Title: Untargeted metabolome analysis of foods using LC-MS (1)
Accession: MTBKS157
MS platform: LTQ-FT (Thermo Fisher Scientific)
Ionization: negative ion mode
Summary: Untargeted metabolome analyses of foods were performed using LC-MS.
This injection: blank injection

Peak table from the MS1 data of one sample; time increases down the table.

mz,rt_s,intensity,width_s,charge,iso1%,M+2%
394.605,2454,8.3e2,22,-,-,-
613.852,2457,8.5e2,15,-,-,-
1381.101,2460,7.8e2,13,-,-,-
789.183,2462,8.5e2,30,-,-,-
552.461,2465,8.8e2,32,-,-,-
552.423,2470,9.6e2,36,-,-,-
394.592,2470,7.4e2,38,-,-,-
613.834,2478,1.2e3,22,-,-,-
1381.046,2481,7.1e2,25,-,-,-
613.785,2484,9.9e2,18,-,-,-
690.508,2484,9.8e2,20,-,-,-
789.153,2484,7.6e2,15,-,-,-
613.814,2490,1.2e3,30,-,-,-
552.433,2490,8.2e2,32,-,-,-
394.599,2490,7.8e2,32,-,-,-
690.530,2492,1.3e3,27,-,-,-
613.806,2492,1.2e3,21,-,-,-
789.219,2500,1.1e3,20,-,-,-
690.570,2507,1.6e3,20,-,-,-
552.460,2507,9.7e2,39,-,-,-
613.852,2510,1.3e3,16,-,-,-
552.469,2510,8.7e2,11,-,-,-
394.604,2513,9.0e2,19,-,-,-
690.553,2515,1.6e3,26,-,-,-
613.823,2515,1.6e3,35,-,-,-
789.200,2515,1.1e3,39,-,-,-
552.442,2515,1.0e3,39,-,-,-
424.958,2515,9.3e2,26,-,-,-
613.832,2518,1.4e3,16,-,-,-
552.450,2518,1.0e3,26,-,-,-
1381.070,2518,8.5e2,43,-,-,-
789.215,2526,1.1e3,27,-,-,-
552.454,2526,9.4e2,16,-,-,-
613.842,2540,1.4e3,32,-,-,-
613.850,2542,1.6e3,22,-,-,-
690.578,2542,1.6e3,16,-,-,-
789.228,2542,1.2e3,11,-,-,-
552.466,2542,1.2e3,22,-,-,-
424.976,2542,8.7e2,22,-,-,-
394.623,2545,9.8e2,24,-,-,-
690.591,2551,1.6e3,23,-,-,-
613.860,2551,1.6e3,26,-,-,-
789.245,2551,1.2e3,11,-,-,-
552.476,2551,1.0e3,14,-,-,-
394.629,2551,9.0e2,28,-,-,-
424.985,2551,8.8e2,13,-,-,-
394.617,2558,7.5e2,40,-,-,-
613.850,2573,1.1e3,17,-,-,-
424.971,2582,8.4e2,35,-,-,-
552.445,2588,8.1e2,16,-,-,-
424.959,2588,7.7e2,42,-,-,-
613.829,2591,1.3e3,37,-,-,-
394.606,2591,7.2e2,45,-,-,-
690.569,2594,1.5e3,51,-,-,-
613.841,2594,1.5e3,45,-,-,-
789.207,2594,1.2e3,22,-,-,-
1381.041,2602,8.3e2,26,-,-,-
789.184,2605,1.2e3,29,-,-,-
394.602,2605,8.0e2,25,-,-,-
690.527,2608,9.7e2,22,-,-,-
613.802,2608,9.2e2,27,-,-,-
690.519,2611,7.2e2,28,-,-,-
613.814,2613,1.5e3,49,-,-,-
690.540,2613,1.5e3,34,-,-,-
552.435,2613,1.1e3,33,-,-,-
424.953,2618,8.8e2,40,-,-,-
552.461,2621,8.1e2,20,-,-,-
225.008,2627,8.8e2,21,-,-,-
1381.099,2631,8.5e2,18,-,-,-
394.611,2631,7.9e2,42,-,-,-
789.217,2634,1.1e3,15,-,-,-
552.455,2634,8.8e2,18,-,-,-
424.968,2634,7.6e2,29,-,-,-
690.536,2639,1.5e3,16,-,-,-
613.851,2645,1.6e3,13,-,-,-
690.581,2645,1.5e3,8,-,-,-
789.234,2645,1.2e3,26,-,-,-
552.467,2645,1.1e3,19,-,-,-
205.090,2647,1.1e3,37,-,-,-
789.201,2650,1.0e3,21,-,-,-
552.455,2655,8.7e2,19,-,-,-
690.562,2658,1.5e3,24,-,-,-
613.835,2658,1.4e3,19,-,-,-
789.176,2666,1.1e3,15,-,-,-
690.530,2670,1.5e3,14,-,-,-
394.597,2670,7.4e2,20,-,-,-
613.851,2675,1.8e3,19,-,-,-
789.232,2675,1.2e3,22,-,-,-
552.467,2675,1.2e3,16,-,-,-
690.547,2680,1.5e3,42,-,-,-
613.823,2680,1.4e3,19,-,-,-
552.440,2680,9.1e2,39,-,-,-
424.960,2680,8.2e2,54,-,-,-
394.610,2688,7.6e2,34,-,-,-
613.836,2706,1.5e3,12,-,-,-
690.589,2709,1.6e3,23,-,-,-
613.860,2709,1.5e3,11,-,-,-
789.246,2709,1.1e3,23,-,-,-
424.983,2709,8.2e2,11,-,-,-
613.869,2712,1.0e3,24,-,-,-
613.851,2723,1.6e3,24,-,-,-
690.579,2723,1.5e3,25,-,-,-
789.231,2723,1.2e3,27,-,-,-
394.623,2723,8.0e2,32,-,-,-
424.976,2723,7.7e2,19,-,-,-
613.820,2728,1.2e3,9,-,-,-
690.544,2728,1.0e3,9,-,-,-
552.450,2733,9.9e2,38,-,-,-
394.611,2733,7.8e2,30,-,-,-
690.555,2736,1.5e3,25,-,-,-
613.841,2739,1.9e3,18,-,-,-
789.217,2739,1.4e3,40,-,-,-
552.458,2739,1.2e3,18,-,-,-
424.972,2739,1.0e3,15,-,-,-
424.963,2741,8.5e2,30,-,-,-
613.833,2744,1.6e3,30,-,-,-
789.205,2744,1.1e3,13,-,-,-
1381.078,2744,8.1e2,21,-,-,-
424.967,2744,7.7e2,41,-,-,-
613.871,2752,1.0e3,11,-,-,-
690.587,2755,1.6e3,14,-,-,-
789.238,2755,1.3e3,14,-,-,-
613.859,2757,1.6e3,25,-,-,-
552.471,2757,1.1e3,22,-,-,-
394.625,2757,9.9e2,14,-,-,-
424.980,2757,9.2e2,17,-,-,-
394.616,2760,1.0e3,41,-,-,-
690.567,2763,1.8e3,19,-,-,-
613.840,2763,1.7e3,14,-,-,-
552.456,2763,1.2e3,16,-,-,-
424.968,2763,1.0e3,21,-,-,-
460.383,2763,7.5e2,41,-,-,-
613.826,2771,1.5e3,13,-,-,-
690.551,2771,1.4e3,8,-,-,-
552.445,2771,9.9e2,10,-,-,-
690.590,2781,1.5e3,17,-,-,-
613.859,2781,1.4e3,17,-,-,-
613.849,2787,1.3e3,12,-,-,-
690.577,2787,1.3e3,29,-,-,-
789.228,2787,9.5e2,15,-,-,-
394.622,2787,8.8e2,14,-,-,-
552.447,2796,8.9e2,17,-,-,-
263.132,2799,8.7e2,17,-,-,-
613.838,2802,1.5e3,41,-,-,-
394.613,2802,7.1e2,48,-,-,-
263.132,2807,1.3e3,15,-,-,-
219.106,2807,7.5e2,27,-,-,-
690.539,2816,1.5e3,9,-,-,-
613.814,2816,1.3e3,9,-,-,-
394.601,2816,7.6e2,37,-,-,-
261.117,2816,7.2e2,29,-,-,-
424.966,2820,1.0e3,73,-,-,-
690.564,2823,1.6e3,47,-,-,-
613.853,2831,1.6e3,16,-,-,-
690.584,2831,1.5e3,18,-,-,-
789.237,2831,1.1e3,16,-,-,-
424.980,2831,7.8e2,18,-,-,-
613.815,2833,1.2e3,16,-,-,-
394.607,2838,8.2e2,30,-,-,-
690.559,2841,1.8e3,29,-,-,-
789.209,2841,1.3e3,27,-,-,-
460.380,2844,7.1e2,102,-,-,-
219.106,2847,9.1e2,51,-,-,-
789.192,2850,1.2e3,11,-,-,-
1381.088,2853,9.6e2,67,-,-,-
690.533,2860,1.4e3,17,-,-,-
613.811,2860,1.2e3,17,-,-,-
789.177,2860,1.0e3,17,-,-,-
690.541,2863,1.2e3,16,-,-,-
394.599,2863,8.1e2,21,-,-,-
1381.052,2863,7.8e2,18,-,-,-
424.960,2867,1.0e3,18,-,-,-
460.372,2867,8.4e2,20,-,-,-
690.566,2873,1.6e3,33,-,-,-
613.850,2875,7.7e2,14,-,-,-
219.846,2878,7.2e2,34,-,-,-
394.613,2884,1.1e3,98,-,-,-
424.967,2884,8.6e2,33,-,-,-
613.839,2887,1.7e3,77,-,-,-
613.827,2889,1.7e3,63,-,-,-
789.200,2889,1.2e3,53,-,-,-
690.552,2891,1.8e3,31,-,-,-
552.446,2891,1.1e3,59,-,-,-
613.852,2897,1.2e3,18,-,-,-
219.106,2897,1.1e3,59,-,-,-
789.234,2897,9.9e2,9,-,-,-
613.867,2897,9.1e2,15,-,-,-
552.467,2903,9.2e2,32,-,-,-
424.971,2906,8.5e2,46,-,-,-
1381.074,2910,9.1e2,42,-,-,-
394.607,2916,9.5e2,44,-,-,-
690.587,2920,1.3e3,39,-,-,-
789.235,2920,1.1e3,15,-,-,-
920.746,2925,7.5e2,101,-,-,-
1381.093,2931,9.9e2,45,-,-,-
789.186,2937,1.4e3,25,-,-,-
613.815,2937,1.4e3,32,-,-,-
394.600,2937,9.8e2,25,-,-,-
460.366,2937,7.8e2,33,-,-,-
613.791,2941,1.4e3,20,-,-,-
